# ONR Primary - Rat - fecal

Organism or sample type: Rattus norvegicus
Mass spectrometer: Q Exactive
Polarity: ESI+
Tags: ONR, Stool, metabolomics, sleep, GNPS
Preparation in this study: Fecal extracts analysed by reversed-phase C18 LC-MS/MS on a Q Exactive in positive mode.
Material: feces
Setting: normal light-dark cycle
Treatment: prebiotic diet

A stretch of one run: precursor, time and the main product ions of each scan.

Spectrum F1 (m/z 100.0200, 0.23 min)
strong (>30%): 82.0139 58.9982 77.0086
medium (5-30%): 95.0189 58.9538 56.9653 83.0145 59.9990
weak (<5%): 84.0809 78.0094

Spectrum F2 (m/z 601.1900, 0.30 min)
strong (>30%): 601.1942 455.1053
medium (5-30%): 295.0871
weak (<5%): 439.1375 277.0777 112.8964 153.8063

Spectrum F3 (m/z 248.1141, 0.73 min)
strong (>30%): 248.1143
medium (5-30%): 192.9112 230.1037 84.9598 220.9056 174.9001
weak (<5%): 210.9211 224.9273 215.0798 217.0960 218.1025 193.1252

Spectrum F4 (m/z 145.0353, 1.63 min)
strong (>30%): 122.0193 121.9662 84.9599
medium (5-30%): 102.9704 62.9294 103.9559 97.0079 72.0813
weak (<5%): 104.0085

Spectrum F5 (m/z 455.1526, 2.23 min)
strong (>30%): 455.1510 347.0963 185.0427
medium (5-30%): 353.8728 142.1134 86.0967 358.7709 78.9161

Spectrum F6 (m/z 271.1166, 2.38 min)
strong (>30%): 271.1163
medium (5-30%): 192.9108 248.0242 84.9599 174.8995 266.9115 91.9095 248.9006
weak (<5%): 56.0189 84.0811

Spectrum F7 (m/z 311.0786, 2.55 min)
strong (>30%): 311.0787
medium (5-30%): 86.0967 84.0817 72.0815
weak (<5%): 177.8058

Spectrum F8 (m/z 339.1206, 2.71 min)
strong (>30%): 339.1202
medium (5-30%): 85.0286 225.1213
weak (<5%): 70.0653 84.0810 244.1637 133.0648

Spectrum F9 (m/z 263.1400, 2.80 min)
strong (>30%): 104.0529 56.0500
medium (5-30%): 61.0111 215.1396
weak (<5%): 86.0966 74.0604 205.1234 245.1544

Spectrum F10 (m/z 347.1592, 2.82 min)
strong (>30%): 347.1581 204.0630
medium (5-30%): 180.1023 86.0966
weak (<5%): 148.0731 187.1430 329.2129 121.1021 192.1028 56.0048

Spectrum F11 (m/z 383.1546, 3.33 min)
strong (>30%): 226.0454 383.1564
weak (<5%): 227.0476 116.0201 132.8967 106.1276

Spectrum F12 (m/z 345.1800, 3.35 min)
strong (>30%): 327.1676 345.1771
medium (5-30%): 190.0845 281.0711 202.0842 144.1029 328.1729 178.0844
weak (<5%): 314.3030 189.2340 93.0703 95.0861 81.0704 167.8661 238.7589

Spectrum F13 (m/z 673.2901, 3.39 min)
strong (>30%): 344.1732 343.1653
medium (5-30%): 345.1759 673.2928
weak (<5%): 285.1597

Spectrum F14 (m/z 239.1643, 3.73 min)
strong (>30%): 193.1590 221.1541 239.1628 97.0649 113.0599
medium (5-30%): 125.0601 95.0857 119.0857 127.1122 161.1330 71.0860 137.0966 67.0546 99.0807 79.0547 177.1276 175.1488 203.1429

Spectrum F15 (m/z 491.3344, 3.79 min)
strong (>30%): 491.3384
medium (5-30%): 469.2110 321.2973
weak (<5%): 188.8732 295.9631 75.9312 56.9860

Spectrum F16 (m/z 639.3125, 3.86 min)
strong (>30%): 345.1555 224.0663 212.0663 389.1454 514.2291
medium (5-30%): 470.2406 639.3128 346.1592 337.1504 515.2327
weak (<5%): 390.1496

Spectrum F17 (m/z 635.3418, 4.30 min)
strong (>30%): 331.1632 202.0840
medium (5-30%): 327.1674 148.0735 206.0793 204.0632 332.1657 91.9132
weak (<5%): 140.0683 566.7203 156.0334 93.0007 384.8279 463.3148 148.9044

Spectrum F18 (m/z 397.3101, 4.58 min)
strong (>30%): 397.3134 95.0861 109.1016 159.1175
medium (5-30%): 379.3029 255.2119 121.1014 379.2604 107.0862 171.1175 119.0861 133.1010 145.1017 161.1326 253.1957 127.1120 175.1497 83.0862

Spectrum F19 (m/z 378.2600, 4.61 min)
strong (>30%): 337.1777 269.1902 355.1885 315.1949
medium (5-30%): 251.1803 338.1810 195.1169 316.1999 297.1860 267.1741 270.1944 95.0856 356.1919
weak (<5%): 109.1018 361.2535 237.1651 81.0703 137.0959

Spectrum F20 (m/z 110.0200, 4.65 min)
strong (>30%): 87.0042
medium (5-30%): 67.0546 77.9990 96.0094
weak (<5%): 81.0702 88.0044 72.9374 90.9480

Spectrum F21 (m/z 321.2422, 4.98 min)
strong (>30%): 321.2401 179.1434
medium (5-30%): 123.0811 95.0855 211.1490 107.0858 265.1792 159.1163 109.0647 303.2334 119.0858
weak (<5%): 81.0699 101.9337

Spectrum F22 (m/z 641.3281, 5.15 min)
strong (>30%): 224.0661 337.1499 212.0660
medium (5-30%): 315.1678 349.1506 338.1537
weak (<5%): 225.0695

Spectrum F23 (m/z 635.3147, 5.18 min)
strong (>30%): 349.1438
medium (5-30%): 367.1544 331.1370 224.0598 510.2271 343.1408 350.1470 385.1429 180.1017 456.2166 242.0704 164.0477
weak (<5%): 206.0494 91.9106

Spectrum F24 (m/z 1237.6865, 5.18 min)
strong (>30%): 224.0660 315.1675 202.0839 337.1499
medium (5-30%): 212.0659 148.0733 327.1679 349.1496 316.1707 641.3261 619.3462
weak (<5%): 225.0692 338.1535

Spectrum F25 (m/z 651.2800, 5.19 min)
strong (>30%): 365.1165 180.1017
medium (5-30%): 359.1061 366.1181 451.9337 347.1058 151.1579 333.1223 407.1521

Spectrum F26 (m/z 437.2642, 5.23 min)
strong (>30%): 437.2642
weak (<5%): 95.0855 171.1164 119.0862 109.1012 149.0962 224.2622 425.1237 173.1346 250.1144 69.0702 81.0702 226.8082 91.9140 259.1829 62.9415 63.9380

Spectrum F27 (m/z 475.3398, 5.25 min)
strong (>30%): 475.3423
medium (5-30%): 158.9645 435.2407 342.9610 161.1320 81.0699
weak (<5%): 326.3777 147.1176 107.0856 53.0412

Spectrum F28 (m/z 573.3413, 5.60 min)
strong (>30%): 202.0838 315.1679 327.1681
medium (5-30%): 148.0732 146.0576 352.0961 141.9611
weak (<5%): 125.0616

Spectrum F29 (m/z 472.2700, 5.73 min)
strong (>30%): 80.9481
medium (5-30%): 449.2578 431.2484 413.2378 437.2620
weak (<5%): 109.1013 467.2677 450.2617

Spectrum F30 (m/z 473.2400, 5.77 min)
strong (>30%): 80.9480
medium (5-30%): 437.2627 449.2577 431.2463 450.2614 413.2370 473.2415
weak (<5%): 432.2495

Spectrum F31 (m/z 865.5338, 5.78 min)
strong (>30%): 80.9481 473.2423
medium (5-30%): 437.2643 107.1153 239.2849 300.3287 433.4198

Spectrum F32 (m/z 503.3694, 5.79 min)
strong (>30%): 503.3728 435.2457
medium (5-30%): 436.2501
weak (<5%): 468.0048 394.8493 197.1341 352.0271 381.6616 86.0615 78.1123

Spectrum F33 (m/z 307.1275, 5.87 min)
strong (>30%): 307.1278 159.0395
weak (<5%): 132.1159

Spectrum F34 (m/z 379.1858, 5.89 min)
strong (>30%): 321.1825 379.1852 339.1937
medium (5-30%): 102.9379 57.9473

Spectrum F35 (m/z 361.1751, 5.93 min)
strong (>30%): 361.1749 321.1834 137.0600
medium (5-30%): 343.1637
weak (<5%): 173.9170

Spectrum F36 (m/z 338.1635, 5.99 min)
strong (>30%): 203.0227 315.1476 185.0125
medium (5-30%): 221.0338 333.1591 159.0331
weak (<5%): 56.9653 91.9126 71.0858 186.0168 141.0224

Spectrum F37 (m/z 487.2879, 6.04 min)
strong (>30%): 487.2823 80.9485
medium (5-30%): 107.0862 57.0836

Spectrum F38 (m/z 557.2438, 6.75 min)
strong (>30%): 421.2704 90.9767
medium (5-30%): 489.2577 422.2761 89.0600 535.2942 133.0854

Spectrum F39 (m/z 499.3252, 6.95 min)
strong (>30%): 90.9768 226.9524
medium (5-30%): 348.2902 158.9640 177.2070 358.1538 57.9908

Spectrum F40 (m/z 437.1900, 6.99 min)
strong (>30%): 414.1728 307.1140
medium (5-30%): 415.1767 396.1641 391.1567 305.0980 325.1230
weak (<5%): 109.1008 287.2590 58.9383

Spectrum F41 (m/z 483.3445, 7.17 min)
strong (>30%): 483.3381
medium (5-30%): 155.0106 90.9769 64.9777 203.0303
weak (<5%): 96.0672

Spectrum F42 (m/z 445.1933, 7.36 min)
strong (>30%): 377.2064 229.1182
medium (5-30%): 165.0912 378.2114 418.0505 221.8379 235.8640 87.0768

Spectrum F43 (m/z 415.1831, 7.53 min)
strong (>30%): 347.1964
medium (5-30%): 90.9768 348.1993 64.9779
weak (<5%): 413.2752 382.4401 120.0677

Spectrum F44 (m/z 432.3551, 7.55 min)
strong (>30%): 151.0756
medium (5-30%): 312.2977 152.0791 311.2941

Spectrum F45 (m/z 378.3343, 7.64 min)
strong (>30%): 378.3337
medium (5-30%): 184.8896 224.1365 215.9517 86.9635 104.0704

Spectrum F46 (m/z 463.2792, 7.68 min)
strong (>30%): 463.2797 299.1956
weak (<5%): 319.2040 71.0189

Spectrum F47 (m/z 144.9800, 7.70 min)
strong (>30%): 121.9662
medium (5-30%): 62.9295 103.9556 144.9823

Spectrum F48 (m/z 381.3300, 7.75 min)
strong (>30%): 381.3295
medium (5-30%): 129.0476 145.0430 184.8901 193.1677 51.9732

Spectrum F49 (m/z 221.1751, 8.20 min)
strong (>30%): 156.9697 138.9591 81.0188 94.0265
medium (5-30%): 72.9375 113.9640 119.0215 108.0416 101.9474

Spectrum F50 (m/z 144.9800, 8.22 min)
strong (>30%): 121.9662
medium (5-30%): 62.9295 103.9557 144.9823

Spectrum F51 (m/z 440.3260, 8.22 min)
strong (>30%): 440.3269
medium (5-30%): 90.9770 158.0337 305.2822 158.9645
weak (<5%): 74.0617 109.1007 74.0576

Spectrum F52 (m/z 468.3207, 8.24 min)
strong (>30%): 468.3214
medium (5-30%): 319.2610 172.0498
weak (<5%): 213.0887 173.0574 320.2675 58.9593 186.0088 150.0492 276.7903 103.9880 59.9030

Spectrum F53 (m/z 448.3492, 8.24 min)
strong (>30%): 151.0756 191.1064 152.0782
medium (5-30%): 205.1226 90.9768 177.0906 192.1101 448.3458 165.0907
weak (<5%): 401.3445 201.0604 152.0685 95.0854

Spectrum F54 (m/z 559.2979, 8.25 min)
strong (>30%): 491.3106
medium (5-30%): 341.2442 492.3181 513.2932 172.7902

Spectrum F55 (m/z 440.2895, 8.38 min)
strong (>30%): 440.2881 291.2285
medium (5-30%): 90.9768
weak (<5%): 172.0503 215.8028 283.0267

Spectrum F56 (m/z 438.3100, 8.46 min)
strong (>30%): 438.3102 289.2499
medium (5-30%): 303.2661
weak (<5%): 91.9102 296.7480 224.8912 318.7161 279.2730 223.8882

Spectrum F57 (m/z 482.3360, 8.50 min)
strong (>30%): 482.3325
medium (5-30%): 64.9776 184.8896 153.1781 319.2585 154.1741 122.9980 65.9836 73.9159 55.0233

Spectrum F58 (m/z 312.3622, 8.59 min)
strong (>30%): 312.3620
medium (5-30%): 184.8894 91.9126 60.0815 239.1496 73.0289
weak (<5%): 151.9498 95.0799

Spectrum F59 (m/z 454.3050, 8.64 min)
strong (>30%): 454.3009 291.2296
medium (5-30%): 186.0655
weak (<5%): 172.0490 292.2346 182.8947 292.2729 300.2124 158.0768 103.1101 91.9088

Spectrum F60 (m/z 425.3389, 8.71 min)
strong (>30%): 385.2348 425.3377
medium (5-30%): 204.1723 334.9827 133.0546 53.0433 50.0132 55.9241
